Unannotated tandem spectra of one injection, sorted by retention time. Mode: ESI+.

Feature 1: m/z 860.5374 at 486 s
m/e	norm. int.
104.1082	5
113.1303	5
135.1174	7
184.0755	20
204.9823	6
207.1094	5
237.1156	8
264.2693	13
283.0179	10
339.2903	8
443.2613	7
519.3376	5
520.5030	14
577.5140	7
599.5047	7
601.5110	15
603.5337	100
604.5311	41
807.6018	6
821.2640	6
821.6308	5
838.9232	8

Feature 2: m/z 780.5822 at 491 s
m/e	norm. int.
95.0858	6
121.0994	5
146.9830	32
155.0107	5
184.0729	100
185.0772	12
337.2753	11
339.2872	9
361.2736	18
362.2712	7
387.2892	31
388.2930	7
389.3044	25
390.3076	12
392.2895	6
575.4933	12
577.5172	5
597.4890	11
599.5040	10
639.5696	9
721.4732	5
723.4948	8

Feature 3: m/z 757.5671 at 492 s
m/e	norm. int.
168.0624	4
184.0728	100
185.0754	4
204.0865	5
264.2708	3
274.0910	12
292.1004	5
339.2881	7
361.2722	2
362.2740	3
366.1371	7
520.5094	7
613.5522	6
614.5557	4
615.5761	2

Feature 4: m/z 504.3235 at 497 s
m/e	norm. int.
96.0465	8
98.9864	10
107.0816	8
136.9990	7
214.0558	7
245.2260	8
263.0405	28
319.1110	55
319.1583	13
323.0886	7
335.1613	7
372.2994	7
374.2360	8
375.1783	100
376.1838	25
394.1794	8
431.2334	50
432.2327	14
473.0223	13
487.3147	26
489.2939	9
502.3778	8

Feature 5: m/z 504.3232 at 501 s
m/e	norm. int.
123.1131	4
125.0291	5
138.0514	4
187.1224	3
191.1731	4
221.1166	4
263.0451	10
265.2848	5
269.9757	5
319.1075	30
320.1123	19
375.1682	100
376.1748	23
393.1780	4
431.2339	29
432.2387	7
467.2724	5
487.2874	9
487.3242	4
501.3656	4
502.2515	4
502.3716	6

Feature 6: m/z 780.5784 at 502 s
m/e	norm. int.
146.9813	6
184.0734	100
294.3170	4
307.3011	4
337.2713	11
339.2900	5
361.2680	5
387.2890	8
389.3027	23
392.2884	10
393.2932	4
575.4943	5
577.5175	6
597.4851	8
598.4832	7
599.5016	7
639.5725	6
641.5842	5
642.5842	4
721.4699	8
723.4913	4
724.4950	5

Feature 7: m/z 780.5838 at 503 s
m/e	norm. int.
146.9832	8
184.0732	100
185.0788	5
307.3040	4
337.2743	4
339.2919	4
361.2751	8
363.2957	5
387.2894	14
388.2869	7
389.3009	13
390.3116	6
392.2891	12
393.2901	4
597.4823	6
598.4941	4
599.4968	7
600.5049	3
639.5674	3
721.4716	9
723.4963	7
724.5050	5

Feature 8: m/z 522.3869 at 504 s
m/e	norm. int.
80.9719	8
95.0864	7
165.1646	9
173.0198	7
184.0724	13
194.1870	10
227.1337	7
241.1149	8
253.2612	7
277.2621	8
341.3067	14
348.3605	100
349.3676	27
366.3736	26
367.3761	16
391.2112	11
403.2088	7
446.3356	9
447.3540	8
478.3302	7
497.2550	7
520.3701	11

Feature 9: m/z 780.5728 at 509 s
m/e	norm. int.
146.9815	19
184.0736	100
201.1616	3
337.2737	7
338.2815	4
339.2907	7
361.2718	7
362.2820	3
387.2893	11
389.3056	25
392.2914	12
393.2943	4
575.5082	4
577.5262	3
597.4845	16
598.4753	5
599.5068	7
639.5687	4
721.4763	13
722.4868	5
723.4920	14
724.4897	6

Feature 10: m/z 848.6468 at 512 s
m/e	norm. int.
104.1072	2
136.1164	2
146.9804	7
184.0730	100
204.0770	2
264.2578	3
284.1410	2
291.1519	2
337.1276	2
485.2023	2
487.2359	3
665.5797	3
666.6263	2
735.5502	2
786.5522	3
787.5682	4
788.5685	4
789.5811	20
790.5722	5
808.0095	6
846.6249	7
848.6469	13

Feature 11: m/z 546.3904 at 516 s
m/e	norm. int.
119.0860	26
133.0650	6
142.0239	5
147.1151	5
223.2288	5
261.2628	5
262.2534	5
263.1278	8
290.1389	5
331.3024	5
346.3535	6
361.2629	5
366.1506	5
374.3774	100
375.3790	19
376.3886	18
392.3853	35
393.3983	15
461.2580	6
472.3549	13
528.3847	10
546.3944	27

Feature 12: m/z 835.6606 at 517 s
m/e	norm. int.
146.9809	13
168.0683	11
184.0729	100
361.2747	12
389.2951	9
390.3749	10
425.2353	9
505.3459	10
577.5140	30
578.5073	11
650.5823	11
651.5231	24
653.5486	10
693.6320	9
774.5750	15
776.5831	20
777.5370	9
777.6053	19
832.5600	14
832.6087	18
833.6860	9
835.6667	44

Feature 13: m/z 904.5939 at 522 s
m/e	norm. int.
123.0381	9
135.1112	11
184.0712	80
205.1250	8
216.1448	9
269.2233	13
283.0162	21
297.0009	10
341.3071	15
342.3077	9
361.2746	13
621.1854	9
627.5299	100
627.6174	9
628.5370	31
629.5463	27
645.5227	8
723.3568	8
768.5818	13
769.5751	8
795.6146	8
901.6685	15

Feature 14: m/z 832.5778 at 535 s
m/e	norm. int.
133.8407	5
146.9807	11
184.0724	100
185.0773	11
361.2690	7
403.1961	4
629.5580	8
649.5132	16
650.5241	8
650.5726	6
651.5488	7
652.5447	4
652.5974	12
653.5424	7
773.5100	21
775.5279	7
775.5762	4
776.5904	16
777.5912	8
828.6793	4
830.5566	6
832.5715	12

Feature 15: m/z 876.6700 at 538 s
m/e	norm. int.
133.0890	6
175.1003	4
184.0723	100
185.0770	12
186.0860	5
190.1693	3
195.0202	3
219.1213	4
289.2818	3
384.0792	3
403.2119	3
600.4846	3
603.5355	10
616.4988	4
689.5740	5
691.5895	3
692.5923	3
740.5673	3
814.5770	4
815.5867	5
874.6647	12
876.6829	16

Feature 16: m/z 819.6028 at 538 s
m/e	norm. int.
146.9812	9
184.0728	100
185.0747	15
341.3076	3
611.5343	3
633.5027	9
634.5098	2
639.5830	2
757.5067	8
758.5272	6
759.5278	6
760.5290	6
761.5407	5
763.5617	5
816.5930	6
816.6410	4
817.5971	6
819.6128	3

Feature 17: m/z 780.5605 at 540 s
m/e	norm. int.
146.9825	10
184.0729	100
203.1796	3
339.2823	4
361.2743	3
387.2847	7
388.2917	4
389.3027	12
390.3083	4
392.2882	3
418.3048	3
446.3423	3
575.5035	3
577.5139	5
597.4785	6
598.4901	3
599.5034	6
600.4986	3
721.4780	5
722.4744	3
723.4893	9
780.5494	8

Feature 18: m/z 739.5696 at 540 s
m/e	norm. int.
86.0963	5
127.1460	3
146.9807	25
179.0912	2
184.0730	100
185.0753	25
186.0774	4
239.2361	3
361.2701	6
537.5257	9
538.5246	4
556.5063	4
559.5070	4
599.5310	3
601.5170	8
603.5364	4
680.4966	8
681.4965	3
683.4960	25
684.4980	7
735.5620	3
736.5712	7

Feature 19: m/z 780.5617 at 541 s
m/e	norm. int.
146.9828	20
184.0730	100
307.2986	3
337.2708	4
339.2918	5
361.2682	4
362.2753	4
387.2908	6
388.2899	3
389.3032	14
390.3027	4
392.2891	3
575.5042	5
578.5156	3
597.4825	10
598.4892	5
599.5005	12
600.4984	5
721.4738	11
722.4821	6
723.4865	13
724.5000	4

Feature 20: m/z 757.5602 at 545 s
m/e	norm. int.
184.0730	100
185.0773	6
337.2703	3
339.2882	3
362.2764	2
363.2881	2
613.5518	4
697.4796	4
757.5551	7

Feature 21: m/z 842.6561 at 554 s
m/e	norm. int.
137.0974	6
146.9844	13
173.0174	5
184.0740	100
184.1048	5
185.0749	15
186.0765	4
191.1785	6
219.2116	4
227.1792	5
400.1606	5
506.2742	5
639.5744	5
721.6309	4
784.5110	7
785.5352	12
786.5435	6
787.5667	6
838.6099	5
840.6357	4
840.7419	5
842.6534	5

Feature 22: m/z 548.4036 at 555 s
m/e	norm. int.
96.0802	9
98.9816	11
150.9823	10
155.0107	12
179.0932	10
198.0492	10
208.2097	11
226.1034	6
338.4071	7
361.1948	5
376.3921	100
377.3953	8
394.4052	20
474.3678	6
530.3969	9

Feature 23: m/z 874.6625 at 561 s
m/e	norm. int.
134.1166	5
146.9819	11
164.9924	5
184.0742	100
185.0767	7
186.0816	4
265.9829	4
289.2885	4
307.3008	4
500.2628	5
588.4380	5
592.2222	5
603.3062	4
625.5711	5
689.5839	5
808.5792	12
815.5895	11
816.5796	4
816.6266	4
872.6433	11
872.7220	4
874.6707	27

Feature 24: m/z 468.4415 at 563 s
m/e	norm. int.
121.1033	7
123.1206	5
151.1101	9
172.1167	16
195.0970	9
239.1300	6
250.2482	7
286.0383	7
311.2976	78
312.2949	14
313.2989	7
328.3231	12
366.0230	6
368.3531	100
369.3634	31
450.2545	7
468.4362	51

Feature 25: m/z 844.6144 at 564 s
m/e	norm. int.
86.0956	6
146.9804	6
159.1182	6
184.0734	100
185.0816	8
281.0999	4
305.9917	4
341.3467	5
585.4636	4
639.5591	6
663.6351	4
672.5317	5
708.6115	5
783.5358	12
784.5290	5
785.5620	8
786.5491	7
787.5602	7
789.5834	7
835.6562	5
842.5989	5
842.6423	7

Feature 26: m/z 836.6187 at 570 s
m/e	norm. int.
146.9779	6
162.9603	3
184.0735	100
185.0728	4
361.2742	3
362.2809	3
389.3866	3
524.3704	3
649.5217	2
651.5345	5
652.6078	5
653.5536	3
774.4988	3
775.4955	4
775.5688	3
776.5999	8
777.5396	4
777.6129	3
832.5819	3
833.6274	3
834.5955	11
836.6136	12

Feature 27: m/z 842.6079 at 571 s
m/e	norm. int.
121.0653	4
124.9991	5
146.9812	6
149.0668	4
184.0739	100
185.0744	7
203.1358	3
260.0558	3
367.2535	3
623.5322	4
635.5502	4
639.5729	4
661.5607	3
684.5365	4
701.5958	4
780.5472	5
783.5170	9
787.5881	7
828.6295	4
838.6389	5
840.6565	4
842.6136	13

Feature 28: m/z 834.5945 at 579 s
m/e	norm. int.
146.9830	9
184.0733	100
236.2362	48
237.2433	6
264.2674	36
265.2741	5
282.2780	10
361.2741	7
474.4659	14
492.4776	82
493.4815	29
494.4836	9
649.5183	10
651.5271	6
652.5958	10
773.5007	9
776.5900	13
777.5884	8
816.5806	18
817.5850	11
832.5744	9
834.5978	14

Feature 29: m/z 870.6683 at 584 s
m/e	norm. int.
86.0957	14
121.1000	8
146.9822	5
167.0678	5
184.0718	100
185.0768	18
237.2469	5
360.1635	4
526.3768	5
597.5377	6
688.5399	5
689.5884	10
720.5828	5
756.5728	5
761.6568	6
801.5793	5
806.5546	6
809.5437	6
811.5537	14
813.5839	9
814.5878	11
868.6165	5

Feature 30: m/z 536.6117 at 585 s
m/e	norm. int.
91.0561	7
165.1712	6
195.0940	8
196.0648	8
209.1100	7
230.9954	7
282.2780	17
283.2741	7
284.3373	14
299.3075	5
300.3080	4
353.2221	5
366.2480	5
442.2374	4
504.3520	4
519.5355	4
536.6112	100

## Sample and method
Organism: Homo sapiens
Acquired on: maXis
Preparation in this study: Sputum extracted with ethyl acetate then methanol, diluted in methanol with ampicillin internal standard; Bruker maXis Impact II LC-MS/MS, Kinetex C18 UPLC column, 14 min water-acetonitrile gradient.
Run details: clinical group: cystic fibrosis; method: Bruker maXis Impact II, C18 reversed-phase LC-MS/MS; material: sputum; extract: ethyl acetate and methanol
Study: Longitudinal CF Sputum Samples
MassIVE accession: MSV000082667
